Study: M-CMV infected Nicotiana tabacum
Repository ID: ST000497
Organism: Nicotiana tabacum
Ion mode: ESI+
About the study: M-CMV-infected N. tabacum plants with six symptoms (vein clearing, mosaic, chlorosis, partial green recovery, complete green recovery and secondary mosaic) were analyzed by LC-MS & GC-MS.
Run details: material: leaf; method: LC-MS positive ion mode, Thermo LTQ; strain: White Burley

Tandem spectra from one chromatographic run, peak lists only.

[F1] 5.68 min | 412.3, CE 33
|| Ion m/z || relative abundance ||
|| 282.9 || 78 ||
|| 338.4 || 111 ||
|| 339.0 || 999 ||

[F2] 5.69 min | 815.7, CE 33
|| Ion m/z || relative abundance ||
|| 629.6 || 95 ||
|| 736.6 || 82 ||
|| 737.8 || 51 ||
|| 795.8 || 999 ||
|| 796.8 || 654 ||
|| 797.6 || 104 ||

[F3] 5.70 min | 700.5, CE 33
|| Ion m/z || relative abundance ||
|| 333.4 || 95 ||
|| 357.4 || 52 ||
|| 429.4 || 107 ||
|| 669.6 || 49 ||
|| 682.6 || 42 ||
|| 683.4 || 999 ||

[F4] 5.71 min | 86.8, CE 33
|| Ion m/z || relative abundance ||
|| 54.9 || 1 ||
|| 69.0 || 1 ||
|| 86.8 || 999 ||

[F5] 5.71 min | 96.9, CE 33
|| Ion m/z || relative abundance ||
|| 95.8 || 999 ||
|| 96.9 || 173 ||

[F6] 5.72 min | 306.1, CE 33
|| Ion m/z || relative abundance ||
|| 179.2 || 62 ||
|| 205.2 || 78 ||
|| 215.2 || 151 ||
|| 231.2 || 52 ||
|| 233.1 || 234 ||
|| 271.2 || 434 ||
|| 289.2 || 999 ||

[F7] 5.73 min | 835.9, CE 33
|| Ion m/z || relative abundance ||
|| 652.8 || 100 ||
|| 653.9 || 52 ||
|| 776.7 || 999 ||
|| 777.8 || 362 ||

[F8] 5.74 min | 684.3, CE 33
|| Ion m/z || relative abundance ||
|| 325.1 || 107 ||
|| 326.2 || 43 ||
|| 341.1 || 498 ||
|| 342.0 || 145 ||
|| 355.2 || 199 ||
|| 356.2 || 61 ||
|| 358.3 || 100 ||
|| 359.0 || 161 ||
|| 360.0 || 53 ||
|| 429.2 || 999 ||
|| 430.3 || 280 ||

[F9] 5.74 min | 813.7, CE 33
|| Ion m/z || relative abundance ||
|| 604.6 || 44 ||
|| 632.7 || 40 ||
|| 752.8 || 72 ||
|| 753.7 || 42 ||
|| 794.8 || 275 ||
|| 795.7 || 999 ||

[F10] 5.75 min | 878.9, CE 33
|| Ion m/z || relative abundance ||
|| 287.2 || 353 ||
|| 508.5 || 999 ||
|| 509.5 || 572 ||
|| 577.8 || 970 ||
|| 578.8 || 787 ||
|| 593.2 || 316 ||
|| 597.7 || 389 ||
|| 599.5 || 241 ||
|| 601.7 || 402 ||
|| 604.2 || 253 ||
|| 604.9 || 345 ||
|| 809.7 || 493 ||
|| 817.6 || 420 ||
|| 845.7 || 371 ||
|| 857.9 || 371 ||
|| 859.4 || 826 ||
|| 860.2 || 809 ||
|| 861.9 || 315 ||

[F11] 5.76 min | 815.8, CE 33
|| Ion m/z || relative abundance ||
|| 519.5 || 50 ||
|| 629.6 || 194 ||
|| 630.7 || 86 ||
|| 736.6 || 69 ||
|| 737.7 || 48 ||
|| 795.8 || 999 ||
|| 796.8 || 520 ||
|| 797.9 || 195 ||

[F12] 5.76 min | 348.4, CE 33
|| Ion m/z || relative abundance ||
|| 331.2 || 999 ||

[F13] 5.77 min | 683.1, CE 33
|| Ion m/z || relative abundance ||
|| 315.3 || 196 ||
|| 349.5 || 145 ||
|| 369.5 || 459 ||
|| 371.6 || 141 ||
|| 405.5 || 158 ||
|| 412.7 || 264 ||
|| 413.4 || 999 ||
|| 425.3 || 574 ||
|| 497.4 || 205 ||
|| 606.7 || 140 ||
|| 629.8 || 130 ||
|| 647.6 || 123 ||
|| 649.5 || 180 ||
|| 650.6 || 205 ||
|| 651.6 || 185 ||
|| 663.8 || 310 ||
|| 664.7 || 418 ||
|| 665.4 || 344 ||

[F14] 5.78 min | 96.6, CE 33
|| Ion m/z || relative abundance ||
|| 95.9 || 999 ||
|| 96.9 || 148 ||

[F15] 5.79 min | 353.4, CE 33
|| Ion m/z || relative abundance ||
|| 158.0 || 209 ||
|| 217.1 || 436 ||
|| 226.7 || 216 ||
|| 229.4 || 137 ||
|| 260.4 || 119 ||
|| 263.1 || 181 ||
|| 278.1 || 128 ||
|| 286.0 || 188 ||
|| 305.8 || 467 ||
|| 306.5 || 115 ||
|| 307.4 || 119 ||
|| 309.4 || 353 ||
|| 317.1 || 286 ||
|| 322.3 || 179 ||
|| 323.2 || 232 ||
|| 334.9 || 453 ||
|| 335.6 || 999 ||
|| 336.6 || 303 ||

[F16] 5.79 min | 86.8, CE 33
|| Ion m/z || relative abundance ||
|| 85.9 || 69 ||
|| 86.9 || 999 ||

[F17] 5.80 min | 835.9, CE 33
|| Ion m/z || relative abundance ||
|| 652.8 || 112 ||
|| 653.9 || 57 ||
|| 747.9 || 47 ||
|| 776.8 || 999 ||
|| 777.8 || 396 ||

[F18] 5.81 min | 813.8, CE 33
|| Ion m/z || relative abundance ||
|| 519.6 || 64 ||
|| 536.5 || 156 ||
|| 606.8 || 42 ||
|| 627.7 || 48 ||
|| 628.7 || 68 ||
|| 632.7 || 101 ||
|| 650.6 || 42 ||
|| 725.6 || 157 ||
|| 736.7 || 84 ||
|| 752.6 || 467 ||
|| 753.7 || 296 ||
|| 754.6 || 72 ||
|| 768.0 || 52 ||
|| 794.9 || 582 ||
|| 795.8 || 999 ||

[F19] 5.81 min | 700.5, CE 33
|| Ion m/z || relative abundance ||
|| 333.4 || 943 ||
|| 357.3 || 288 ||
|| 369.4 || 104 ||
|| 370.3 || 103 ||
|| 375.4 || 58 ||
|| 429.4 || 770 ||
|| 430.5 || 81 ||
|| 646.8 || 60 ||
|| 664.1 || 72 ||
|| 681.5 || 147 ||
|| 683.4 || 999 ||

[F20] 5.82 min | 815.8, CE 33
|| Ion m/z || relative abundance ||
|| 519.5 || 458 ||
|| 520.7 || 104 ||
|| 535.4 || 88 ||
|| 536.5 || 122 ||
|| 629.5 || 499 ||
|| 630.8 || 287 ||
|| 635.0 || 40 ||
|| 727.5 || 60 ||
|| 738.1 || 50 ||
|| 743.7 || 156 ||
|| 754.8 || 113 ||
|| 795.7 || 999 ||
|| 796.7 || 745 ||
|| 797.6 || 330 ||

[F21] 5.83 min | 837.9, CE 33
|| Ion m/z || relative abundance ||
|| 652.7 || 86 ||
|| 653.8 || 70 ||
|| 654.8 || 95 ||
|| 655.7 || 56 ||
|| 776.7 || 999 ||
|| 777.8 || 885 ||
|| 778.8 || 903 ||
|| 779.8 || 316 ||

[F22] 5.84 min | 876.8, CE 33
|| Ion m/z || relative abundance ||
|| 508.0 || 142 ||
|| 508.7 || 269 ||
|| 509.6 || 190 ||
|| 549.7 || 140 ||
|| 575.6 || 999 ||
|| 576.9 || 348 ||
|| 577.7 || 465 ||
|| 590.6 || 157 ||
|| 595.8 || 184 ||
|| 603.7 || 610 ||
|| 604.8 || 119 ||
|| 815.7 || 280 ||
|| 816.8 || 208 ||
|| 817.7 || 352 ||
|| 826.6 || 114 ||
|| 839.9 || 338 ||
|| 840.9 || 228 ||
|| 857.8 || 228 ||

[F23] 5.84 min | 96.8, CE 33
|| Ion m/z || relative abundance ||
|| 79.0 || 9 ||
|| 96.9 || 999 ||

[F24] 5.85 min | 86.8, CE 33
|| Ion m/z || relative abundance ||
|| 86.2 || 131 ||
|| 87.0 || 999 ||

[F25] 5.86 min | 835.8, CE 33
|| Ion m/z || relative abundance ||
|| 652.7 || 122 ||
|| 653.9 || 52 ||
|| 747.8 || 44 ||
|| 776.7 || 999 ||
|| 777.7 || 347 ||

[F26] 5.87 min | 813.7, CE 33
|| Ion m/z || relative abundance ||
|| 519.5 || 999 ||
|| 520.5 || 217 ||
|| 535.5 || 926 ||
|| 536.4 || 213 ||
|| 752.7 || 91 ||
|| 753.8 || 56 ||
|| 795.8 || 139 ||

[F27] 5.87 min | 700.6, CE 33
|| Ion m/z || relative abundance ||
|| 269.2 || 54 ||
|| 333.3 || 546 ||
|| 357.3 || 472 ||
|| 358.4 || 61 ||
|| 375.2 || 116 ||
|| 411.4 || 54 ||
|| 429.3 || 915 ||
|| 430.4 || 145 ||
|| 681.4 || 231 ||
|| 682.6 || 137 ||
|| 683.4 || 999 ||

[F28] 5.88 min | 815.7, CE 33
|| Ion m/z || relative abundance ||
|| 519.6 || 725 ||
|| 520.6 || 160 ||
|| 521.7 || 84 ||
|| 535.4 || 999 ||
|| 536.5 || 299 ||
|| 629.6 || 254 ||
|| 630.8 || 119 ||
|| 736.6 || 62 ||
|| 754.7 || 40 ||
|| 792.1 || 43 ||
|| 795.8 || 823 ||
|| 796.8 || 298 ||
|| 797.8 || 432 ||

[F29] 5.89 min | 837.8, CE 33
|| Ion m/z || relative abundance ||
|| 652.7 || 72 ||
|| 653.8 || 43 ||
|| 654.9 || 68 ||
|| 776.6 || 999 ||
|| 777.7 || 479 ||
|| 778.7 || 712 ||
|| 779.8 || 173 ||

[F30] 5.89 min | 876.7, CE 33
|| Ion m/z || relative abundance ||
|| 508.4 || 189 ||
|| 522.9 || 149 ||
|| 575.6 || 981 ||
|| 576.6 || 417 ||
|| 577.6 || 420 ||
|| 590.8 || 173 ||
|| 595.6 || 165 ||
|| 601.6 || 222 ||
|| 603.6 || 999 ||
|| 604.6 || 385 ||
|| 631.7 || 146 ||
|| 815.6 || 269 ||
|| 817.7 || 742 ||
|| 839.4 || 410 ||
|| 840.3 || 202 ||
|| 841.9 || 200 ||
|| 857.7 || 698 ||
|| 858.9 || 275 ||

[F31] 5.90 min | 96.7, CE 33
|| Ion m/z || relative abundance ||
|| 95.8 || 999 ||
|| 97.0 || 189 ||

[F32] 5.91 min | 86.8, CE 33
|| Ion m/z || relative abundance ||
|| 69.0 || 1 ||
|| 86.8 || 999 ||

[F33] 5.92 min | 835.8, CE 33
|| Ion m/z || relative abundance ||
|| 652.8 || 118 ||
|| 653.9 || 50 ||
|| 776.7 || 999 ||
|| 777.8 || 358 ||

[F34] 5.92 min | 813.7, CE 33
|| Ion m/z || relative abundance ||
|| 519.4 || 866 ||
|| 520.5 || 770 ||
|| 521.5 || 131 ||
|| 533.5 || 871 ||
|| 534.4 || 461 ||
|| 535.6 || 52 ||
|| 536.6 || 65 ||
|| 605.9 || 78 ||
|| 627.7 || 73 ||
|| 650.9 || 49 ||
|| 725.3 || 256 ||
|| 726.5 || 111 ||
|| 736.8 || 77 ||
|| 752.7 || 353 ||
|| 753.7 || 164 ||
|| 754.7 || 56 ||
|| 794.9 || 85 ||
|| 795.8 || 999 ||

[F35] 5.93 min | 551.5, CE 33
|| Ion m/z || relative abundance ||
|| 171.1 || 143 ||
|| 175.1 || 158 ||
|| 197.3 || 134 ||
|| 201.1 || 136 ||
|| 209.2 || 166 ||
|| 221.3 || 131 ||
|| 223.3 || 199 ||
|| 265.3 || 201 ||
|| 267.3 || 165 ||
|| 283.4 || 133 ||
|| 345.4 || 360 ||
|| 359.4 || 133 ||
|| 397.5 || 155 ||
|| 411.6 || 195 ||
|| 429.6 || 364 ||
|| 443.3 || 131 ||
|| 495.5 || 635 ||
|| 533.6 || 999 ||

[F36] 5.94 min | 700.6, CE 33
|| Ion m/z || relative abundance ||
|| 269.1 || 67 ||
|| 333.3 || 51 ||
|| 357.3 || 611 ||
|| 358.5 || 49 ||
|| 375.4 || 64 ||
|| 429.4 || 999 ||
|| 430.5 || 184 ||
|| 681.4 || 274 ||
|| 682.8 || 208 ||
|| 683.5 || 798 ||

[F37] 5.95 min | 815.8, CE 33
|| Ion m/z || relative abundance ||
|| 519.6 || 71 ||
|| 520.5 || 47 ||
|| 521.8 || 51 ||
|| 537.4 || 73 ||
|| 629.8 || 392 ||
|| 630.9 || 176 ||
|| 737.1 || 102 ||
|| 738.5 || 80 ||
|| 795.8 || 678 ||
|| 796.7 || 469 ||
|| 797.7 || 999 ||

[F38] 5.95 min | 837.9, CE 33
|| Ion m/z || relative abundance ||
|| 653.9 || 44 ||
|| 654.9 || 103 ||
|| 655.9 || 51 ||
|| 776.8 || 408 ||
|| 777.9 || 460 ||
|| 778.8 || 999 ||
|| 779.7 || 366 ||

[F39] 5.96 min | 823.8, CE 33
|| Ion m/z || relative abundance ||
|| 640.8 || 81 ||
|| 764.7 || 999 ||
|| 765.7 || 289 ||

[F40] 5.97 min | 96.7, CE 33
|| Ion m/z || relative abundance ||
|| 68.0 || 8 ||
|| 96.9 || 999 ||

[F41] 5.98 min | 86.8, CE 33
|| Ion m/z || relative abundance ||
|| 86.1 || 110 ||
|| 87.0 || 999 ||

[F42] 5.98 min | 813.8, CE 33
|| Ion m/z || relative abundance ||
|| 519.4 || 98 ||
|| 520.5 || 60 ||
|| 535.5 || 119 ||
|| 538.4 || 51 ||
|| 605.8 || 92 ||
|| 606.6 || 48 ||
|| 627.7 || 49 ||
|| 628.7 || 78 ||
|| 725.7 || 86 ||
|| 736.6 || 92 ||
|| 752.6 || 333 ||
|| 753.7 || 208 ||
|| 769.7 || 42 ||
|| 795.9 || 999 ||

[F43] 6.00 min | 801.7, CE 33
|| Ion m/z || relative abundance ||
|| 545.1 || 46 ||
|| 724.5 || 110 ||
|| 783.1 || 147 ||
|| 783.7 || 999 ||

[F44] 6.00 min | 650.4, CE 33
|| Ion m/z || relative abundance ||
|| 632.6 || 999 ||

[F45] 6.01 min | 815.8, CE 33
|| Ion m/z || relative abundance ||
|| 519.3 || 88 ||
|| 521.4 || 212 ||
|| 522.7 || 114 ||
|| 535.5 || 319 ||
|| 536.5 || 44 ||
|| 629.6 || 427 ||
|| 630.7 || 188 ||
|| 795.7 || 381 ||
|| 796.7 || 162 ||
|| 797.7 || 999 ||
|| 798.8 || 82 ||

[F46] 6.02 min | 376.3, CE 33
|| Ion m/z || relative abundance ||
|| 359.2 || 999 ||

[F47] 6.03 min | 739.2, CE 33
|| Ion m/z || relative abundance ||
|| 273.5 || 187 ||
|| 367.6 || 248 ||
|| 368.4 || 281 ||
|| 369.4 || 579 ||
|| 370.4 || 438 ||
|| 371.5 || 211 ||
|| 481.2 || 263 ||
|| 483.9 || 253 ||
|| 535.6 || 199 ||
|| 549.6 || 214 ||
|| 652.5 || 200 ||
|| 702.8 || 631 ||
|| 703.5 || 437 ||
|| 705.5 || 455 ||
|| 706.6 || 553 ||
|| 707.2 || 229 ||
|| 720.3 || 421 ||
|| 721.6 || 999 ||

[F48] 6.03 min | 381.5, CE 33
|| Ion m/z || relative abundance ||
|| 116.9 || 213 ||
|| 251.2 || 190 ||
|| 300.7 || 166 ||
|| 313.2 || 275 ||
|| 313.9 || 164 ||
|| 318.1 || 389 ||
|| 325.1 || 417 ||
|| 343.3 || 81 ||
|| 345.3 || 269 ||
|| 353.5 || 181 ||
|| 363.2 || 999 ||
|| 371.8 || 442 ||

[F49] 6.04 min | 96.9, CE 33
|| Ion m/z || relative abundance ||
|| 55.0 || 6 ||
|| 68.9 || 10 ||
|| 97.0 || 999 ||

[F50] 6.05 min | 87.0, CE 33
|| Ion m/z || relative abundance ||
|| 86.1 || 76 ||
|| 87.0 || 999 ||

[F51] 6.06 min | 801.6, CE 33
|| Ion m/z || relative abundance ||
|| 724.8 || 68 ||
|| 783.1 || 232 ||
|| 783.9 || 999 ||

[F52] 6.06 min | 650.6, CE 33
|| Ion m/z || relative abundance ||
|| 632.6 || 999 ||

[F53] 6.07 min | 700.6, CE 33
|| Ion m/z || relative abundance ||
|| 357.3 || 563 ||
|| 358.5 || 89 ||
|| 375.2 || 87 ||
|| 411.3 || 59 ||
|| 429.3 || 999 ||
|| 430.4 || 205 ||
|| 681.4 || 319 ||
|| 682.9 || 287 ||
|| 683.5 || 551 ||

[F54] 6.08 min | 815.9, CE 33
|| Ion m/z || relative abundance ||
|| 457.5 || 66 ||
|| 521.6 || 92 ||
|| 522.5 || 45 ||
|| 534.6 || 66 ||
|| 535.8 || 70 ||
|| 629.7 || 790 ||
|| 630.8 || 302 ||
|| 632.9 || 110 ||
|| 736.8 || 45 ||
|| 738.6 || 116 ||
|| 795.3 || 46 ||
|| 796.1 || 94 ||
|| 797.3 || 331 ||
|| 797.9 || 999 ||

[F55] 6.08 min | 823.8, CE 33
|| Ion m/z || relative abundance ||
|| 640.8 || 81 ||
|| 764.7 || 999 ||
|| 765.7 || 369 ||

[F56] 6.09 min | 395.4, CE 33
|| Ion m/z || relative abundance ||
|| 153.0 || 999 ||
|| 264.8 || 216 ||

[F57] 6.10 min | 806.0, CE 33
|| Ion m/z || relative abundance ||
|| 235.3 || 211 ||
|| 449.3 || 129 ||
|| 497.6 || 192 ||
|| 523.8 || 144 ||
|| 548.4 || 179 ||
|| 549.5 || 579 ||
|| 559.9 || 113 ||
|| 605.9 || 638 ||
|| 616.7 || 93 ||
|| 619.6 || 577 ||
|| 631.8 || 125 ||
|| 714.2 || 100 ||
|| 717.8 || 98 ||
|| 719.8 || 568 ||
|| 746.6 || 137 ||
|| 783.1 || 171 ||
|| 786.7 || 999 ||
|| 788.0 || 158 ||

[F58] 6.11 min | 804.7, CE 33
|| Ion m/z || relative abundance ||
|| 298.5 || 532 ||
|| 358.7 || 362 ||
|| 433.3 || 407 ||
|| 441.7 || 358 ||
|| 463.5 || 404 ||
|| 491.6 || 999 ||
|| 507.1 || 340 ||
|| 523.4 || 767 ||
|| 606.8 || 318 ||
|| 619.8 || 647 ||
|| 673.9 || 265 ||
|| 681.0 || 274 ||
|| 749.9 || 722 ||
|| 758.6 || 628 ||
|| 774.7 || 445 ||
|| 776.8 || 627 ||
|| 785.8 || 675 ||
|| 787.7 || 299 ||

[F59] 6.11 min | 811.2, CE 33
|| Ion m/z || relative abundance ||
|| 416.7 || 106 ||
|| 417.4 || 999 ||

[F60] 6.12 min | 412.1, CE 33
|| Ion m/z || relative abundance ||
|| 137.1 || 228 ||
|| 149.4 || 222 ||
|| 171.0 || 190 ||
|| 257.2 || 256 ||
|| 281.5 || 287 ||
|| 301.2 || 999 ||
|| 324.5 || 226 ||
|| 367.0 || 276 ||
|| 369.5 || 189 ||
|| 379.6 || 181 ||
|| 380.7 || 177 ||
|| 393.3 || 388 ||
|| 394.3 || 250 ||
|| 395.4 || 673 ||
|| 396.2 || 501 ||
|| 397.4 || 585 ||
|| 398.3 || 288 ||
|| 410.4 || 392 ||

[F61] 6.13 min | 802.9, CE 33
|| Ion m/z || relative abundance ||
|| 603.6 || 71 ||
|| 617.7 || 91 ||
|| 724.9 || 70 ||
|| 725.8 || 51 ||
|| 783.8 || 999 ||
|| 784.8 || 368 ||

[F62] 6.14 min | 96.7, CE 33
|| Ion m/z || relative abundance ||
|| 95.8 || 999 ||
|| 96.9 || 331 ||

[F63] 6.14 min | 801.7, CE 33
|| Ion m/z || relative abundance ||
|| 577.8 || 43 ||
|| 713.7 || 92 ||
|| 714.6 || 56 ||
|| 724.7 || 48 ||
|| 783.7 || 999 ||

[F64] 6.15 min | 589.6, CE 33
|| Ion m/z || relative abundance ||
|| 513.5 || 61 ||
|| 529.4 || 999 ||
|| 530.4 || 512 ||
|| 531.5 || 70 ||

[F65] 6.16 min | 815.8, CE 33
|| Ion m/z || relative abundance ||
|| 629.7 || 999 ||
|| 630.7 || 232 ||
|| 728.7 || 44 ||
|| 729.6 || 50 ||
|| 795.7 || 84 ||
|| 796.9 || 66 ||
|| 797.7 || 336 ||

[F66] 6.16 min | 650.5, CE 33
|| Ion m/z || relative abundance ||
|| 632.7 || 999 ||

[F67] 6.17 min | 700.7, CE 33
|| Ion m/z || relative abundance ||
|| 357.5 || 226 ||
|| 375.3 || 47 ||
|| 429.3 || 503 ||
|| 430.3 || 119 ||
|| 681.4 || 151 ||
|| 682.8 || 155 ||
|| 683.5 || 999 ||

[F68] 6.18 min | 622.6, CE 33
|| Ion m/z || relative abundance ||
|| 604.7 || 999 ||

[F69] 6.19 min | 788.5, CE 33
|| Ion m/z || relative abundance ||
|| 603.7 || 999 ||

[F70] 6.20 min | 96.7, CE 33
|| Ion m/z || relative abundance ||
|| 96.0 || 999 ||
|| 96.9 || 441 ||

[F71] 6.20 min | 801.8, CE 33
|| Ion m/z || relative abundance ||
|| 546.4 || 42 ||
|| 713.6 || 141 ||
|| 724.6 || 112 ||
|| 747.9 || 84 ||
|| 783.1 || 333 ||
|| 783.7 || 999 ||

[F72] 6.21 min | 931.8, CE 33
|| Ion m/z || relative abundance ||
|| 491.6 || 60 ||
|| 653.5 || 999 ||
|| 654.5 || 273 ||
|| 681.6 || 513 ||
|| 682.6 || 162 ||
|| 769.7 || 72 ||
|| 895.7 || 42 ||

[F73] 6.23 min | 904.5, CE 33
|| Ion m/z || relative abundance ||
|| 575.7 || 410 ||
|| 603.7 || 549 ||
|| 604.6 || 164 ||
|| 605.8 || 296 ||
|| 613.7 || 227 ||
|| 625.6 || 236 ||
|| 626.7 || 276 ||
|| 629.6 || 271 ||
|| 630.7 || 199 ||
|| 631.7 || 243 ||
|| 843.8 || 133 ||
|| 852.1 || 217 ||
|| 867.7 || 999 ||
|| 868.8 || 456 ||
|| 869.7 || 614 ||
|| 884.8 || 161 ||
|| 885.8 || 532 ||
|| 886.7 || 280 ||

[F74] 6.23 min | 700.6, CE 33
|| Ion m/z || relative abundance ||
|| 357.3 || 185 ||
|| 394.5 || 42 ||
|| 429.4 || 361 ||
|| 430.5 || 86 ||
|| 681.3 || 128 ||
|| 682.9 || 133 ||
|| 683.5 || 999 ||
